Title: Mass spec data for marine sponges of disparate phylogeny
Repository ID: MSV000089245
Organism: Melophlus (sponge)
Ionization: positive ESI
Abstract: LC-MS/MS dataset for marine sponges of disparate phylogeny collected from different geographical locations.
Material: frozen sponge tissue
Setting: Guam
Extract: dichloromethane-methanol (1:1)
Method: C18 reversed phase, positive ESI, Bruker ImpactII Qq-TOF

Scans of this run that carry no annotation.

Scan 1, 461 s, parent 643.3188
(84.0446,2%)
(97.0280,4%)
(109.1005,3%)
(121.1010,3%)
(126.0543,32%)
(127.0383,4%)
(127.0577,2%)
(133.1002,2%)
(135.1167,5%)
(137.0953,5%)
(138.0543,15%)
(144.0649,7%)
(168.0649,13%)
(179.1065,2%)
(186.0756,20%)
(187.0784,2%)
(189.1641,3%)
(204.0860,100%)
(205.0892,9%)
(229.1946,3%)
(336.1281,7%)
(366.1398,4%)
(419.3300,7%)
(437.3420,7%)
(438.3443,3%)
(498.1817,7%)
(528.1934,5%)
(641.4053,5%)

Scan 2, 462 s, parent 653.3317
(83.0490,1%)
(84.0441,3%)
(97.0281,2%)
(115.0384,1%)
(126.0544,30%)
(127.0390,1%)
(127.0578,1%)
(138.0547,13%)
(139.0582,1%)
(144.0648,7%)
(168.0650,12%)
(186.0755,18%)
(187.0789,2%)
(204.0861,100%)
(205.0896,10%)
(206.0918,1%)
(300.1080,2%)
(336.1289,10%)
(337.1330,2%)
(366.1390,4%)
(423.3261,1%)
(455.3515,1%)
(468.1728,1%)
(473.3623,3%)
(498.1819,7%)
(499.1855,2%)
(528.1941,1%)
(594.2053,1%)

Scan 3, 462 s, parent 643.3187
(84.0442,2%)
(97.0287,3%)
(109.1006,3%)
(121.1008,3%)
(126.0545,31%)
(127.0384,4%)
(127.0575,2%)
(135.1163,4%)
(137.0952,4%)
(138.0542,16%)
(144.0648,7%)
(168.0649,13%)
(179.1057,2%)
(186.0752,21%)
(189.1628,3%)
(204.0859,100%)
(205.0715,4%)
(205.0887,9%)
(229.1942,3%)
(336.1291,7%)
(366.1385,5%)
(419.3309,9%)
(420.3348,2%)
(423.3270,2%)
(437.3412,6%)
(498.1810,7%)
(528.1926,6%)
(641.4047,6%)

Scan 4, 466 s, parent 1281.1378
(126.0545,7%)
(138.0544,4%)
(168.0647,9%)
(186.0754,10%)
(204.0860,100%)
(205.0890,12%)
(206.0911,3%)
(300.1079,4%)
(336.1285,17%)
(337.1318,3%)
(366.1390,8%)
(432.1503,2%)
(462.1619,2%)
(468.1716,3%)
(498.1816,31%)
(499.1846,9%)
(500.1868,4%)
(528.1926,18%)
(529.1959,5%)
(594.2036,6%)
(595.2065,2%)
(624.2138,7%)
(625.2172,2%)
(630.2246,5%)
(631.2278,2%)
(660.2345,5%)
(1273.6328,4%)
(1274.6373,2%)

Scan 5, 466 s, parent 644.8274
(84.0444,2%)
(85.0282,2%)
(97.0281,3%)
(126.0544,28%)
(127.0379,2%)
(127.0573,2%)
(138.0545,14%)
(139.0576,1%)
(144.0650,6%)
(145.0491,2%)
(168.0651,10%)
(169.0687,1%)
(186.0755,20%)
(187.0786,2%)
(204.0859,100%)
(205.0716,4%)
(205.0891,9%)
(206.0899,1%)
(300.1074,1%)
(309.2577,2%)
(327.2687,1%)
(336.1289,5%)
(366.1396,5%)
(425.3421,3%)
(498.1816,2%)
(528.1923,10%)
(529.1962,2%)
(624.2142,3%)

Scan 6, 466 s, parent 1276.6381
(126.0543,10%)
(138.0544,8%)
(144.0649,2%)
(168.0648,13%)
(186.0753,16%)
(187.0786,1%)
(204.0860,100%)
(205.0893,10%)
(206.0912,1%)
(241.0702,2%)
(300.1074,5%)
(336.1284,21%)
(337.1314,3%)
(366.1393,2%)
(432.1501,3%)
(468.1709,4%)
(498.1815,43%)
(499.1848,10%)
(500.1871,2%)
(594.2030,9%)
(595.2067,3%)
(630.2239,14%)
(631.2276,4%)
(833.3037,1%)
(1070.5542,3%)
(1071.5570,2%)
(1273.6338,5%)
(1274.6366,4%)

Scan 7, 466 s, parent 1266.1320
(126.0544,6%)
(138.0544,5%)
(144.0649,1%)
(168.0647,9%)
(186.0753,10%)
(204.0859,100%)
(205.0892,5%)
(241.0709,1%)
(300.1068,4%)
(318.1179,1%)
(336.1285,26%)
(337.1329,2%)
(366.1392,2%)
(423.3261,1%)
(432.1503,4%)
(468.1710,4%)
(498.1813,54%)
(499.1856,7%)
(500.1872,1%)
(594.2031,11%)
(595.2061,2%)
(630.2240,12%)
(631.2258,2%)
(833.3040,1%)
(1070.5543,3%)

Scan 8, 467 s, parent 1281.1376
(126.0543,7%)
(138.0544,4%)
(168.0649,9%)
(186.0754,9%)
(204.0860,100%)
(205.0893,11%)
(206.0909,2%)
(300.1077,3%)
(336.1285,16%)
(337.1320,3%)
(366.1392,9%)
(432.1510,2%)
(462.1605,2%)
(468.1712,2%)
(498.1818,28%)
(499.1852,8%)
(500.1868,3%)
(528.1924,23%)
(529.1954,5%)
(594.2029,5%)
(595.2062,2%)
(624.2136,9%)
(625.2177,3%)
(630.2252,5%)
(660.2347,5%)
(661.2399,2%)
(1273.6329,4%)
(1274.6379,3%)

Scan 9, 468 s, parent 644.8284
(84.0442,2%)
(85.0280,1%)
(97.0281,2%)
(126.0545,29%)
(127.0387,2%)
(127.0577,2%)
(138.0543,13%)
(144.0648,7%)
(145.0489,2%)
(168.0649,10%)
(186.0755,19%)
(187.0784,2%)
(204.0860,100%)
(205.0894,10%)
(206.0911,1%)
(300.1078,1%)
(309.2577,2%)
(336.1289,5%)
(366.1393,7%)
(367.1431,1%)
(407.3303,1%)
(425.3413,3%)
(426.3443,1%)
(462.1597,2%)
(498.1823,3%)
(528.1922,12%)
(529.1970,2%)
(624.2137,3%)

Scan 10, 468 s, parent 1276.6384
(126.0544,9%)
(138.0542,7%)
(144.0649,2%)
(168.0647,12%)
(186.0753,15%)
(187.0789,1%)
(204.0858,100%)
(204.1940,1%)
(205.0891,9%)
(241.0701,1%)
(300.1072,4%)
(336.1283,18%)
(337.1318,3%)
(366.1392,2%)
(432.1500,2%)
(468.1706,4%)
(498.1814,37%)
(499.1849,8%)
(500.1873,2%)
(528.1918,2%)
(594.2028,8%)
(595.2062,2%)
(630.2239,12%)
(631.2274,3%)
(1070.5536,2%)
(1071.5577,2%)
(1273.6339,4%)
(1274.6361,2%)

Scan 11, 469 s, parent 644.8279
(84.0444,3%)
(85.0281,1%)
(97.0281,2%)
(126.0545,29%)
(127.0383,2%)
(127.0579,2%)
(138.0546,15%)
(144.0651,7%)
(145.0494,2%)
(168.0651,11%)
(186.0756,19%)
(187.0788,2%)
(204.0863,100%)
(205.0896,9%)
(206.0912,1%)
(300.1077,2%)
(309.2578,2%)
(336.1293,4%)
(366.1395,8%)
(367.1436,1%)
(407.3306,2%)
(425.3422,3%)
(426.3453,1%)
(462.1609,2%)
(498.1826,3%)
(528.1935,10%)
(529.1974,2%)
(624.2145,3%)

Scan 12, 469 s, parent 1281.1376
(126.0546,6%)
(138.0544,5%)
(168.0653,9%)
(186.0757,10%)
(204.0861,100%)
(205.0895,11%)
(241.0704,2%)
(300.1079,4%)
(336.1291,14%)
(337.1325,3%)
(366.1398,11%)
(367.1437,2%)
(432.1503,2%)
(462.1620,3%)
(468.1714,2%)
(498.1820,24%)
(499.1857,6%)
(500.1875,2%)
(528.1929,26%)
(529.1974,6%)
(594.2034,4%)
(624.2148,9%)
(625.2165,3%)
(630.2252,4%)
(660.2351,6%)
(661.2391,2%)
(1273.6345,3%)
(1274.6372,2%)

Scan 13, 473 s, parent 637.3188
(83.0490,2%)
(84.0444,2%)
(97.0279,2%)
(115.0388,2%)
(121.1003,2%)
(126.0544,34%)
(127.0380,2%)
(127.0579,3%)
(138.0543,14%)
(139.0578,2%)
(144.0652,7%)
(168.0647,13%)
(169.0682,1%)
(186.0756,21%)
(187.0788,3%)
(189.1640,1%)
(204.0862,100%)
(205.0894,10%)
(206.0912,1%)
(300.1071,2%)
(336.1288,15%)
(337.1328,2%)
(423.3258,2%)
(432.1524,2%)
(441.3362,2%)
(468.1700,2%)
(498.1806,6%)
(499.1846,1%)

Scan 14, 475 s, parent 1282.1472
(126.0545,7%)
(138.0544,5%)
(144.0654,2%)
(168.0649,10%)
(186.0755,9%)
(204.0858,100%)
(205.0894,6%)
(241.0697,2%)
(259.0807,2%)
(300.1072,3%)
(336.1289,7%)
(366.1392,14%)
(367.1442,1%)
(462.1606,3%)
(498.1819,10%)
(499.1845,2%)
(528.1923,38%)
(529.1949,5%)
(594.2034,1%)
(624.2134,16%)
(625.2178,2%)
(660.2350,11%)
(661.2377,2%)
(863.3137,2%)
(1086.5846,3%)

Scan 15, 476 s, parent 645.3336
(84.0438,2%)
(97.0280,2%)
(126.0543,29%)
(127.0385,2%)
(127.0575,2%)
(138.0543,13%)
(144.0647,6%)
(145.0489,2%)
(168.0647,11%)
(186.0753,18%)
(187.0788,2%)
(204.0858,100%)
(205.0891,9%)
(206.0909,1%)
(300.1079,2%)
(311.2732,3%)
(336.1284,4%)
(354.1393,2%)
(366.1390,9%)
(367.1423,1%)
(409.3466,1%)
(427.3566,4%)
(428.3606,1%)
(462.1598,2%)
(498.1817,3%)
(528.1917,12%)
(529.1955,3%)
(624.2124,3%)

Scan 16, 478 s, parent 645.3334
(84.0443,2%)
(85.0281,1%)
(97.0282,2%)
(126.0544,30%)
(127.0385,2%)
(127.0576,2%)
(138.0544,15%)
(144.0649,7%)
(145.0484,2%)
(168.0648,11%)
(186.0755,20%)
(187.0786,2%)
(204.0859,100%)
(205.0892,9%)
(206.0905,1%)
(300.1070,1%)
(311.2727,3%)
(336.1286,3%)
(354.1399,1%)
(366.1390,8%)
(367.1429,1%)
(421.3465,3%)
(427.3571,3%)
(462.1605,1%)
(498.1821,3%)
(528.1924,11%)
(529.1958,2%)
(624.2137,3%)

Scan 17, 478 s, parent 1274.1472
(126.0545,7%)
(138.0545,5%)
(144.0652,2%)
(168.0648,7%)
(186.0756,9%)
(204.0860,100%)
(205.0897,8%)
(241.0708,1%)
(300.1081,3%)
(336.1286,18%)
(337.1319,2%)
(366.1394,7%)
(432.1507,2%)
(462.1606,2%)
(468.1719,3%)
(498.1820,33%)
(499.1853,7%)
(528.1924,18%)
(529.1959,4%)
(594.2037,6%)
(595.2061,1%)
(624.2139,6%)
(625.2184,2%)
(630.2249,6%)
(631.2283,2%)
(660.2360,3%)
(1257.6418,3%)
(1258.6432,3%)

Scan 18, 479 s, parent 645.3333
(84.0441,2%)
(97.0277,2%)
(109.1007,1%)
(121.1004,1%)
(126.0544,31%)
(127.0382,2%)
(127.0573,2%)
(138.0545,15%)
(144.0648,7%)
(145.0494,3%)
(168.0648,11%)
(186.0755,18%)
(187.0789,2%)
(204.0860,100%)
(205.0888,9%)
(206.0899,1%)
(300.1075,2%)
(311.2733,3%)
(336.1283,4%)
(366.1394,8%)
(421.3463,6%)
(422.3488,2%)
(427.3571,4%)
(462.1614,1%)
(498.1821,3%)
(528.1920,11%)
(529.1956,3%)
(624.2132,2%)

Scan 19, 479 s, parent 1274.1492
(126.0544,6%)
(138.0543,4%)
(144.0657,1%)
(168.0647,8%)
(186.0754,9%)
(204.0859,100%)
(205.0894,10%)
(259.0804,2%)
(300.1076,4%)
(336.1286,18%)
(337.1319,2%)
(366.1391,6%)
(432.1495,2%)
(468.1706,3%)
(498.1816,36%)
(499.1853,8%)
(500.1871,2%)
(528.1924,16%)
(529.1957,3%)
(594.2036,7%)
(595.2060,2%)
(624.2150,6%)
(625.2177,1%)
(630.2249,6%)
(631.2277,2%)
(660.2351,3%)
(1257.6376,4%)
(1258.6412,3%)

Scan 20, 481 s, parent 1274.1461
(126.0543,6%)
(138.0544,4%)
(144.0643,2%)
(168.0648,9%)
(186.0752,9%)
(204.0859,100%)
(205.0891,9%)
(241.0708,1%)
(300.1081,3%)
(336.1286,18%)
(337.1320,2%)
(366.1394,6%)
(432.1489,2%)
(462.1595,2%)
(468.1711,3%)
(498.1817,35%)
(499.1854,7%)
(500.1887,2%)
(528.1922,11%)
(529.1961,3%)
(594.2034,7%)
(595.2063,2%)
(624.2134,4%)
(630.2231,6%)
(631.2275,2%)
(660.2362,3%)
(1257.6365,3%)
(1258.6406,3%)

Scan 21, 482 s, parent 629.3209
(84.0441,3%)
(97.0281,2%)
(115.0385,1%)
(126.0543,31%)
(127.0380,1%)
(127.0576,2%)
(138.0542,15%)
(139.0578,2%)
(144.0647,8%)
(168.0648,12%)
(169.0682,1%)
(186.0753,21%)
(187.0787,2%)
(204.0857,100%)
(205.0893,9%)
(206.0905,1%)
(300.1074,2%)
(309.2575,2%)
(336.1283,13%)
(337.1317,2%)
(407.3299,1%)
(425.3407,3%)
(432.1490,3%)
(468.1711,2%)
(498.1813,12%)
(499.1845,2%)
(594.2033,2%)

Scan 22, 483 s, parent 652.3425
(84.0443,2%)
(85.0285,2%)
(97.0286,2%)
(126.0542,31%)
(127.0389,2%)
(127.0581,2%)
(138.0544,15%)
(144.0644,7%)
(145.0484,2%)
(168.0647,12%)
(186.0752,20%)
(189.1624,1%)
(204.0858,100%)
(205.0893,9%)
(300.1070,2%)
(336.1279,5%)
(354.1400,1%)
(366.1387,7%)
(423.3604,2%)
(437.3390,2%)
(441.3724,3%)
(455.3501,2%)
(498.1814,3%)
(528.1919,12%)
(529.1953,3%)
(624.2130,3%)
(648.7966,2%)
(649.2996,2%)

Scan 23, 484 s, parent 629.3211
(84.0443,3%)
(97.0281,2%)
(98.0597,1%)
(115.0384,2%)
(126.0545,35%)
(127.0384,1%)
(127.0573,2%)
(138.0545,17%)
(139.0580,2%)
(144.0651,8%)
(168.0650,13%)
(169.0685,1%)
(186.0757,23%)
(187.0792,2%)
(204.0860,100%)
(205.0894,9%)
(206.0910,1%)
(300.1076,2%)
(309.2580,2%)
(336.1287,12%)
(337.1325,2%)
(354.1405,1%)
(425.3417,2%)
(432.1505,2%)
(468.1714,2%)
(498.1817,10%)
(499.1854,2%)
(594.2034,2%)

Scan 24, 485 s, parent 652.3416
(85.0283,3%)
(97.0285,3%)
(126.0546,30%)
(135.1152,3%)
(138.0544,17%)
(144.0642,7%)
(168.0647,12%)
(186.0752,24%)
(204.0859,100%)
(205.0886,8%)
(246.0960,4%)
(336.1286,6%)
(366.1399,6%)
(421.3481,3%)
(437.3425,3%)
(498.1802,5%)
(528.1914,9%)
(649.3042,9%)
(649.8050,6%)

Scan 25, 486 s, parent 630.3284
(84.0443,2%)
(97.0283,2%)
(115.0385,1%)
(126.0544,29%)
(127.0388,1%)
(127.0576,2%)
(138.0543,15%)
(139.0580,1%)
(144.0648,8%)
(168.0649,12%)
(186.0755,20%)
(187.0792,2%)
(204.0861,100%)
(205.0895,9%)
(206.0912,1%)
(300.1076,2%)
(311.2728,3%)
(336.1288,14%)
(337.1324,2%)
(354.1396,2%)
(409.3463,1%)
(427.3571,3%)
(432.1505,2%)
(468.1714,2%)
(498.1821,12%)
(499.1855,2%)
(594.2029,2%)

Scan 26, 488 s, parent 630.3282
(84.0442,2%)
(97.0283,2%)
(115.0386,1%)
(126.0544,28%)
(127.0574,2%)
(138.0543,13%)
(139.0571,1%)
(144.0650,7%)
(168.0647,11%)
(169.0677,1%)
(186.0755,20%)
(187.0786,2%)
(204.0859,100%)
(205.0896,9%)
(206.0910,1%)
(300.1070,2%)
(311.2729,3%)
(336.1287,14%)
(337.1320,2%)
(354.1396,2%)
(409.3455,1%)
(427.3577,3%)
(428.3604,1%)
(432.1507,2%)
(468.1712,2%)
(498.1815,13%)
(499.1858,3%)
(594.2029,3%)

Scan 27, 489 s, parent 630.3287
(84.0441,2%)
(97.0281,2%)
(115.0384,1%)
(126.0544,28%)
(127.0385,1%)
(127.0575,2%)
(138.0544,13%)
(139.0576,1%)
(144.0650,7%)
(168.0650,11%)
(186.0755,19%)
(187.0789,2%)
(204.0859,100%)
(205.0893,8%)
(206.0911,1%)
(300.1076,2%)
(311.2731,3%)
(336.1285,14%)
(337.1314,2%)
(354.1396,2%)
(409.3469,1%)
(427.3568,3%)
(428.3600,1%)
(432.1492,2%)
(468.1707,2%)
(498.1816,12%)
(499.1852,3%)
(594.2021,3%)

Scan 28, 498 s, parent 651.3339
(97.0279,4%)
(126.0547,28%)
(138.0543,14%)
(144.0651,7%)
(168.0650,11%)
(186.0753,16%)
(204.0860,100%)
(205.0889,7%)
(246.0958,4%)
(336.1278,5%)
(366.1381,2%)
(378.1400,5%)
(469.3670,3%)
(528.1929,3%)
(540.1917,7%)
(541.1986,2%)
(649.3041,4%)
(649.8062,3%)

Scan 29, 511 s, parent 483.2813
(84.0447,4%)
(126.0547,33%)
(138.0545,29%)
(139.0569,3%)
(144.0653,14%)
(168.0647,16%)
(184.0736,8%)
(186.0753,23%)
(187.0787,3%)
(189.1629,4%)
(204.0860,100%)
(205.0890,9%)
(300.1078,6%)

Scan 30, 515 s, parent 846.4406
(107.0848,2%)
(111.0432,2%)
(119.0849,100%)
(120.0883,10%)
(127.0381,1%)
(129.0540,5%)
(133.0635,2%)
(135.0797,31%)
(136.0827,3%)
(147.0647,6%)
(281.1376,11%)
(282.1413,2%)
(415.2110,78%)
(416.2144,20%)
(417.2169,3%)
(432.2373,39%)
(433.2408,10%)
(434.2424,2%)
(437.1932,26%)
(438.1969,6%)
